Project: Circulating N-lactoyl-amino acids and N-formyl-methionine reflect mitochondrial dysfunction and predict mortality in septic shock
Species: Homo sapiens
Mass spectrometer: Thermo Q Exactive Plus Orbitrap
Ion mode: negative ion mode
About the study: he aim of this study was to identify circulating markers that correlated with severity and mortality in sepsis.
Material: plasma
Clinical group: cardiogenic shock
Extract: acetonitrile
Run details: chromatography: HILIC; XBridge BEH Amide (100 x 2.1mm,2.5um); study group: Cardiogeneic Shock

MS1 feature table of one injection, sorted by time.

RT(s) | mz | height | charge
286 | 202.049 | 8.4e4 | -
286 | 107.050 | 6.6e4 | -
286 | 373.125 | 6.5e4 | -
286 | 208.062 | 5.4e4 | -
286 | 379.069 | 5.0e4 | -
287 | 612.227 | 4.3e5 | -
287 | 122.000 | 3.8e5 | -
287 | 71.014 | 3.4e5 | -
287 | 262.070 | 3.4e5 | -
287 | 360.130 | 3.1e5 | -
287 | 324.073 | 2.4e5 | -
287 | 166.003 | 2.3e5 | -
287 | 339.092 | 1.9e5 | -
287 | 217.083 | 1.5e5 | -
287 | 383.123 | 1.2e5 | -
287 | 163.040 | 1.2e5 | -
287 | 351.074 | 9.9e4 | -
287 | 119.050 | 7.3e4 | -
287 | 171.103 | 6.2e4 | -
288 | 531.109 | 9.4e5 | 1
288 | 101.025 | 6.7e5 | -
288 | 756.283 | 4.2e5 | 1
288 | 880.187 | 1.1e5 | -
288 | 236.060 | 9.2e4 | -
288 | 541.266 | 8.9e4 | -
288 | 343.995 | 8.1e4 | -
288 | 166.029 | 7.7e4 | -
288 | 454.116 | 7.3e4 | -
288 | 166.013 | 5.8e4 | -
288 | 181.000 | 5.3e4 | -
288 | 454.092 | 4.4e4 | -
289 | 514.137 | 7.4e5 | 1
289 | 469.183 | 4.1e5 | -
289 | 146.082 | 4.0e5 | -
289 | 796.279 | 2.4e5 | -
289 | 189.088 | 2.0e5 | -
289 | 513.141 | 1.9e5 | -
289 | 278.981 | 8.5e4 | -
289 | 159.066 | 8.4e4 | -
289 | 152.996 | 7.4e4 | -
